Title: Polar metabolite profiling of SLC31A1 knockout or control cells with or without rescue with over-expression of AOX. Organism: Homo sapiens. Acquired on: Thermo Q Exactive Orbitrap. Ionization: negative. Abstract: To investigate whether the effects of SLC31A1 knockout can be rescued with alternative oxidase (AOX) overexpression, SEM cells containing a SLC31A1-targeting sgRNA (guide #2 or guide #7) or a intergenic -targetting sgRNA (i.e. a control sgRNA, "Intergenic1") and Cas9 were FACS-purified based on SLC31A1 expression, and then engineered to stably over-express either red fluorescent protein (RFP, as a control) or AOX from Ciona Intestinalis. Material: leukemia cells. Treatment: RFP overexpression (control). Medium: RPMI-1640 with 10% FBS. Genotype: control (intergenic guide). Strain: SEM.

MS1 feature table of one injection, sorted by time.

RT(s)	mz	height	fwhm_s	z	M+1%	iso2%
730	485.023	1.2e5	13	1	22	-
730	304.079	1.1e5	14	-	-	-
730	288.036	8.9e4	14	-	-	-
730	385.063	8.5e4	28	-	-	-
730	171.030	8.2e4	60	-	-	-
730	420.048	7.2e4	13	-	-	-
732	212.003	4.6e5	114	-	-	-
732	267.072	2.5e5	13	1	11	-
732	340.061	9.4e4	15	-	-	-
732	535.095	7.6e4	28	1	39	-
732	177.041	7.6e4	45	-	-	-
733	249.062	6.8e4	14	-	-	-
733	362.042	7.4e5	20	-	-	-
733	257.031	4.1e5	16	-	-	-
733	247.046	1.3e5	28	-	-	-
733	137.025	1.3e5	293	-	-	-
733	345.047	8.9e4	60	-	-	-
733	487.073	8.6e4	13	-	-	-
733	379.053	8.4e4	38	-	-	-
733	193.036	7.4e4	37	-	-	-
733	159.066	6.4e4	69	-	-	-
735	241.036	7.3e4	31	-	-	-
735	339.058	9.0e5	17	-	-	-
735	87.009	6.4e5	182	-	-	-
735	559.098	2.0e5	15	1	18	8
735	197.997	1.9e5	14	-	-	-
735	565.107	1.1e5	36	-	-	-
735	101.061	8.5e4	348	-	-	-
735	537.111	8.5e4	116	1	22	-
735	130.999	7.5e4	29	-	-	-
735	465.090	6.5e4	33	-	-	-
736	99.009	8.4e5	232	-	-	-
736	75.009	6.7e5	245	-	-	-
736	449.058	2.2e5	54	-	-	-
736	315.036	7.2e4	23	-	-	-
736	367.071	6.9e4	20	-	-	-
736	251.041	6.9e4	17	-	-	-
738	378.049	2.5e5	28	-	-	-
738	599.112	1.3e5	17	1	23	9
738	129.039	7.8e4	18	-	-	-
739	307.031	4.4e5	14	-	-	-
740	431.048	1.7e5	23	-	-	-
740	389.074	8.7e4	22	1	15	-
741	257.982	7.3e4	11	-	-	-
741	363.057	1.0e5	34	-	-	-
741	185.112	8.4e4	351	-	-	-
742	403.053	1.3e5	28	1	29	-
743	141.020	2.2e5	49	-	-	-
743	341.016	1.2e5	18	1	11	-
743	171.067	9.3e4	336	-	-	-
744	198.004	8.6e5	66	-	-	-
744	383.047	2.7e5	20	-	-	-
744	249.026	1.8e5	15	-	-	-
744	533.079	1.4e5	43	-	-	-
744	317.052	1.0e5	29	-	-	-
744	356.027	7.5e4	12	-	-	-
744	169.008	6.7e4	82	-	-	-
746	197.997	1.1e5	17	-	-	-
747	509.080	8.2e4	27	-	-	-
749	189.041	1.2e5	46	-	-	-
750	216.015	8.4e5	20	-	-	-
750	115.004	5.5e5	108	-	-	-
750	451.074	3.3e5	47	-	-	-
750	371.027	1.9e5	17	1	21	-
750	391.053	1.3e5	45	-	-	-
750	199.008	7.3e4	71	-	-	-
752	427.055	1.1e6	23	1	13	4
752	261.025	4.5e5	27	1	14	-
752	172.025	2.8e5	26	-	-	-
753	426.058	2.7e5	23	-	-	-
753	146.025	1.2e5	342	-	-	-
755	361.042	4.4e5	18	-	-	-
755	387.058	2.4e5	23	-	-	-
756	353.037	3.0e5	14	-	-	-
756	467.049	7.3e4	15	-	-	-
758	515.090	3.1e5	34	1	19	-
758	381.032	1.6e5	14	-	-	-
758	391.033	9.2e4	18	-	-	-
760	309.047	1.6e5	28	1	9	-
760	137.036	1.5e5	380	-	-	-
760	477.069	8.4e4	14	-	-	-
760	505.063	7.8e4	10	-	-	-
761	409.044	4.4e5	31	1	18	-
761	285.026	1.5e5	23	-	-	-
761	408.047	1.4e5	18	-	-	-
761	579.028	1.4e5	11	1	26	-
761	567.123	8.6e4	14	-	-	-
761	157.051	7.4e4	313	-	-	-
763	369.009	1.5e5	14	1	16	-
763	118.030	9.0e4	216	-	-	-
764	231.051	1.4e5	17	-	-	-
764	162.894	9.8e4	45	-	-	-
764	143.976	7.5e4	15	-	-	-
764	160.893	6.8e4	31	-	-	-
766	231.015	7.0e5	16	1	11	1
766	187.966	1.7e5	17	-	-	-
766	166.999	7.7e4	22	-	-	-
766	159.894	7.0e4	34	-	-	-
766	347.004	6.4e4	18	-	-	-
767	159.030	6.2e5	17	1	7	-
767	129.092	8.6e4	344	-	-	-
769	128.035	1.0e6	186	-	-	-
769	245.030	3.9e5	19	-	-	-
769	187.025	2.9e5	20	-	-	-
769	200.998	1.9e5	348	-	-	-
769	240.871	8.7e4	28	-	-	-
770	364.992	2.0e5	3	1	8	-
770	257.982	1.7e5	4	-	-	-
770	153.991	7.8e4	14	-	-	-
772	303.036	3.1e5	36	1	14	-
772	581.101	9.1e4	29	-	-	-
773	169.014	6.1e5	19	-	-	-
773	157.014	2.5e5	23	-	-	-
773	379.033	1.7e5	12	-	-	-
773	397.043	1.3e5	26	-	-	-
773	139.004	1.2e5	46	-	-	-
773	477.091	8.3e4	17	-	-	-
773	215.997	7.9e4	17	-	-	-
776	349.042	2.5e5	37	-	-	-
776	219.015	2.3e5	28	-	-	-
776	73.029	1.9e5	25	-	-	-
776	210.986	1.7e5	15	-	-	-
776	493.063	1.0e5	32	-	-	-
778	338.045	4.3e5	15	1	26	-
778	115.077	1.3e5	360	-	-	-
778	297.047	9.6e4	21	-	-	-
778	379.016	9.1e4	12	-	-	-
778	124.988	8.7e4	20	-	-	-
780	317.016	7.4e4	52	-	-	-
782	424.055	9.8e4	28	-	-	-
783	591.085	6.5e4	45	-	-	-
784	307.031	5.0e5	16	1	11	-
784	659.094	1.6e5	12	-	-	-
785	370.956	8.8e4	23	-	-	-
786	365.037	1.6e5	18	1	15	-
786	292.978	1.5e5	15	-	-	-
786	140.983	1.1e5	15	-	-	-
786	293.052	1.1e5	26	-	-	-
786	148.986	7.4e4	23	-	-	-
787	367.053	2.7e5	27	1	13	-
792	343.031	1.2e5	22	-	-	-
795	319.031	5.0e5	23	1	14	-
795	419.047	4.8e5	20	1	16	-
797	373.042	2.6e5	17	1	22	-
797	487.073	1.0e5	18	-	-	-
797	467.069	8.3e4	82	-	-	-
798	265.020	8.7e4	16	-	-	-
800	240.052	4.9e5	11	-	-	-
800	289.020	3.7e5	15	1	11	-
800	110.025	3.4e5	350	-	-	-
800	635.094	6.5e4	14	-	-	-
801	364.027	9.5e4	12	-	-	-
801	663.117	8.4e4	7	1	28	24
801	172.062	8.2e4	14	-	-	-
803	342.045	5.1e5	13	1	11	-
803	216.052	1.8e5	14	-	-	-
803	159.528	1.8e5	15	-	-	-
803	146.046	1.1e5	39	-	-	-
804	433.063	1.9e5	60	-	-	-
804	355.052	9.9e4	14	1	11	-
804	435.079	2.4e5	65	-	-	-
804	286.021	8.9e4	11	-	-	-
805	275.041	1.5e6	17	1	11	-
805	227.020	2.9e5	18	1	13	-
805	479.069	2.1e5	85	-	-	-
805	437.058	1.9e5	19	1	18	-
806	197.010	3.2e5	28	1	12	-
807	257.982	8.9e4	5	-	-	-
809	111.009	9.1e5	96	-	-	-
810	331.031	3.8e5	78	-	-	-
810	135.057	8.2e4	330	-	-	-
812	273.025	2.1e5	18	1	13	-
814	563.091	6.5e4	31	-	-	-
817	153.113	7.5e4	23	-	-	-
818	259.010	2.1e5	18	1	11	-
818	349.031	8.9e4	23	-	-	-
823	80.965	6.4e5	9	-	-	-
823	285.026	1.8e5	21	-	-	-
823	415.052	6.9e4	57	-	-	-
824	393.032	1.2e5	18	-	-	-
824	463.074	7.6e4	43	-	-	-
824	369.009	6.9e4	17	-	-	-
826	395.048	8.9e4	14	-	-	-
826	370.042	8.2e4	19	-	-	-
827	271.010	1.8e5	15	1	15	-
827	257.982	6.6e4	5	-	-	-
829	336.058	7.1e4	12	-	-	-
829	359.063	1.1e5	22	-	-	-
834	541.068	1.5e5	17	1	25	-
835	275.041	8.3e5	13	1	10	-
837	207.015	8.1e4	19	-	-	-
837	257.982	7.0e4	4	-	-	-
845	195.087	2.7e5	25	-	-	-
845	257.982	9.2e4	5	-	-	-
845	235.079	7.9e4	25	-	-	-
845	205.095	7.5e4	25	-	-	-
846	371.063	6.5e4	56	-	-	-
846	131.083	6.3e5	22	1	5	-
846	254.982	1.6e5	14	-	-	-
846	369.199	7.1e4	15	-	-	-
846	156.078	6.6e4	20	-	-	-
848	183.113	6.6e5	23	-	-	-
848	80.965	6.4e5	28	-	-	-
848	214.000	2.4e5	68	-	-	-
848	138.094	1.6e5	20	-	-	-
849	116.929	3.3e5	67	-	-	-
849	178.060	1.3e5	26	-	-	-
849	445.063	1.1e5	24	1	21	-
851	403.053	1.4e5	32	-	-	-
854	170.010	8.4e4	157	-	-	-
866	194.906	2.9e5	102	-	-	-
868	507.064	1.4e5	31	-	-	-
869	272.883	6.9e4	56	-	-	-
871	373.042	1.2e5	12	-	-	-
871	313.020	6.5e4	15	-	-	-
875	254.982	9.8e4	14	-	-	-
880	168.984	8.0e4	23	-	-	-
882	117.019	4.7e5	11	-	-	-
882	378.989	6.9e4	16	-	-	-
883	432.943	6.4e4	15	-	-	-
883	322.981	7.9e4	24	-	-	-
884	366.971	7.3e4	22	-	-	-
888	444.948	1.1e5	20	-	-	-
888	275.041	1.6e5	14	1	14	-
888	198.955	1.2e5	259	-	-	-
891	238.892	8.0e4	20	-	-	-
893	127.004	5.4e5	43	-	-	-
894	417.068	1.6e5	99	-	-	-
903	503.049	1.1e5	12	-	-	-
905	141.002	1.2e5	17	-	-	-
907	228.999	1.1e5	14	-	-	-
910	479.069	1.2e5	37	-	-	-
913	166.055	1.1e5	336	-	-	-
919	96.970	3.8e5	28	-	-	-
930	89.024	4.9e5	6	-	-	-
930	91.022	4.1e5	37	-	-	-
930	363.978	1.0e5	20	-	-	-
930	135.945	1.0e5	299	-	-	-
930	231.975	6.5e4	18	-	-	-
933	258.921	1.9e5	225	-	-	-
939	128.035	7.7e5	6	-	-	-
941	406.903	1.5e5	157	1	21	-
942	91.022	3.9e5	6	-	-	-
944	96.970	3.6e5	23	-	-	-
945	127.004	5.4e5	47	-	-	-
945	364.992	1.6e5	3	-	-	-
945	257.982	1.1e5	3	-	-	-
945	381.988	9.0e4	17	-	-	-
952	111.009	5.6e5	9	-	-	-
952	89.024	4.9e5	6	-	-	-
956	89.024	4.8e5	5	-	-	-
958	91.022	3.9e5	6	-	-	-
958	298.914	8.2e4	184	-	-	-
962	396.962	2.5e5	3	-	-	-
962	364.992	2.3e5	3	1	17	-
962	257.982	1.5e5	5	-	-	-
962	121.030	3.8e5	6	-	-	-
962	533.059	7.6e4	19	1	20	-
966	135.030	1.4e6	42	-	-	-
966	111.009	5.9e5	8	-	-	-
967	89.024	5.4e5	11	1	4	-
969	80.965	5.8e5	12	-	-	-
969	121.030	3.6e5	5	-	-	-
969	154.948	2.9e5	185	-	-	-
972	128.035	8.9e5	113	-	-	-
972	117.019	4.5e5	8	-	-	-
973	172.958	7.2e5	205	-	-	-
973	111.009	5.8e5	8	-	-	-
973	232.925	1.2e5	127	-	-	-
976	80.965	5.3e5	8	-	-	-
976	89.024	4.7e5	6	-	-	-
976	121.030	3.5e5	17	-	-	-
978	173.958	7.8e4	168	-	-	-
983	111.009	5.7e5	20	-	-	-
983	80.965	5.6e5	9	-	-	-
984	91.022	3.9e5	12	-	-	-
984	328.926	2.3e5	172	-	-	-
984	357.011	8.2e4	16	1	17	-
987	320.896	6.7e4	158	-	-	-
997	89.024	5.3e5	9	1	3	75
997	127.004	4.5e5	44	-	-	-
997	96.970	4.0e5	45	-	-	-
1004	94.993	2.2e5	118	-	-	-
1009	111.009	5.3e5	12	-	-	-
1011	80.965	5.4e5	12	-	-	-
1011	89.024	4.8e5	8	1	4	-
1011	96.970	3.2e5	36	-	-	-
1012	96.978	1.1e5	33	-	-	-
1017	80.965	4.7e5	6	-	-	-
1020	89.024	4.8e5	8	-	-	-
1020	250.948	1.6e5	148	-	-	-
1023	314.886	9.5e4	134	-	-	-
1025	91.022	3.9e5	16	-	-	-
1026	80.965	5.3e5	9	-	-	-
1026	127.004	4.2e5	9	-	-	-
1028	121.030	3.4e5	11	-	-	-
1029	94.993	2.6e5	23	-	-	-
1031	80.965	5.6e5	11	-	-	-
1031	89.025	5.3e5	9	-	-	-
1031	91.022	4.4e5	8	-	-	-
1034	127.004	3.9e5	5	-	-	-
1035	172.971	1.2e5	132	-	-	-
1035	354.879	6.8e4	58	-	-	-
1035	365.994	6.4e4	23	-	-	-
1037	180.958	7.5e4	117	-	-	-
1040	154.960	1.1e5	146	-	-	-
1043	254.919	1.1e5	81	-	-	-
1045	204.914	1.0e5	67	-	-	-
1045	96.977	1.0e5	16	-	-	-
1046	244.906	1.1e5	36	-	-	-
1046	376.861	6.6e4	31	-	-	-
1048	91.022	3.7e5	8	-	-	-
1048	246.930	7.4e4	39	-	-	-
1049	350.871	7.4e4	9	-	-	-
1049	310.878	1.0e5	12	-	-	-
1049	416.842	7.0e4	7	-	-	-
1051	80.965	5.7e5	137	-	-	-
1051	96.970	2.9e5	27	-	-	-
1053	127.004	4.6e5	25	-	-	-
1053	94.993	2.7e5	23	-	-	-
1054	91.022	4.7e5	122	-	-	-
1056	121.030	4.0e5	29	-	-	-
1056	845.232	6.8e4	6	-	-	-
1057	140.035	8.2e4	340	-	-	-
1059	739.763	7.8e4	8	-	-	-
1059	233.155	6.6e4	6	-	-	-
1060	82.974	2.8e5	6	-	-	-
1060	129.031	1.6e5	322	-	-	-
1060	878.715	7.6e4	4	-	-	-
1062	115.004	1.8e5	7	-	-	-
1063	220.919	1.7e5	18	-	-	-
1063	237.125	1.2e5	7	-	-	-
1063	146.987	1.2e5	9	-	-	-
1063	121.041	1.2e5	6	-	-	-
1063	434.857	9.8e4	4	-	-	-
1063	73.978	8.4e4	7	-	-	-
1063	103.413	7.0e4	6	-	-	-
1065	294.921	2.0e5	7	-	-	-
1065	248.895	1.8e5	20	-	-	-
1065	91.639	1.8e5	6	-	-	-
1065	122.025	1.5e5	13	-	-	-
1065	825.063	1.5e5	13	-	-	-
1065	102.990	1.1e5	9	-	-	-
1065	120.972	1.1e5	48	-	-	-
1065	285.990	1.0e5	7	-	-	-
1065	145.979	1.0e5	7	-	-	-
1065	76.200	6.5e4	6	-	-	-
1066	458.827	2.4e5	19	-	-	-
1066	228.942	4.1e5	31	-	-	-
1066	225.969	2.6e5	22	-	-	-
1066	420.865	1.1e5	4	-	-	-
1066	103.028	1.1e5	6	-	-	-
1066	439.862	1.0e5	7	-	-	-
1066	229.966	9.1e4	10	-	-	-
1066	122.931	8.8e4	15	-	-	-
1066	72.535	8.7e4	7	-	-	-
1066	315.902	7.8e4	6	-	-	-
1067	91.639	3.0e5	6	-	-	-
1067	84.991	1.7e5	12	-	-	-
1067	376.926	8.5e4	13	-	-	-
1067	350.978	8.0e4	4	-	-	-
1069	268.895	8.0e4	9	-	-	-
1069	352.946	7.8e4	10	-	-	-
1069	295.406	6.3e5	22	-	-	-
1069	180.926	5.5e5	26	-	-	-
1069	182.923	2.5e5	18	-	-	-
1069	378.886	2.2e5	12	-	-	-
1069	571.822	2.1e5	20	-	-	-
1069	96.977	1.5e5	7	-	-	-
1069	383.889	1.5e5	21	-	-	-
1069	73.978	1.4e5	10	-	-	-
1069	70.312	1.1e5	6	-	-	-
1069	586.820	9.9e4	20	-	-	-
1069	138.015	9.3e4	6	-	-	-
1069	460.825	7.2e4	7	-	-	-
1069	540.821	6.7e4	13	-	-	-
1070	360.895	1.5e5	16	-	-	-
1070	242.946	7.0e4	26	-	-	-
1070	908.713	1.2e6	25	-	-	-
1070	754.089	1.0e6	16	-	-	-
1070	82.975	9.9e5	31	-	-	-
1070	719.266	6.2e5	20	-	-	-
1070	228.944	6.0e5	29	-	-	-
1070	792.247	5.8e5	19	-	-	-
1070	286.891	5.1e5	19	-	-	-
1070	165.974	2.5e5	23	-	-	-
1070	754.757	2.3e5	7	-	-	-
1070	182.989	2.0e5	38	-	-	-
1070	306.922	1.9e5	12	-	-	-
1070	931.197	1.9e5	7	-	-	-
1070	789.743	1.9e5	6	3	99	-
1070	228.951	1.8e5	28	-	-	-
1070	228.917	1.8e5	7	-	-	-
1070	394.853	1.3e5	10	-	-	-
1070	82.087	1.2e5	6	-	-	-
1070	527.331	1.2e5	19	-	-	-
1070	310.954	1.1e5	26	-	-	-
1070	295.039	1.1e5	20	-	-	-
1070	294.770	7.7e4	13	-	-	-
1072	368.885	1.0e6	21	-	-	-
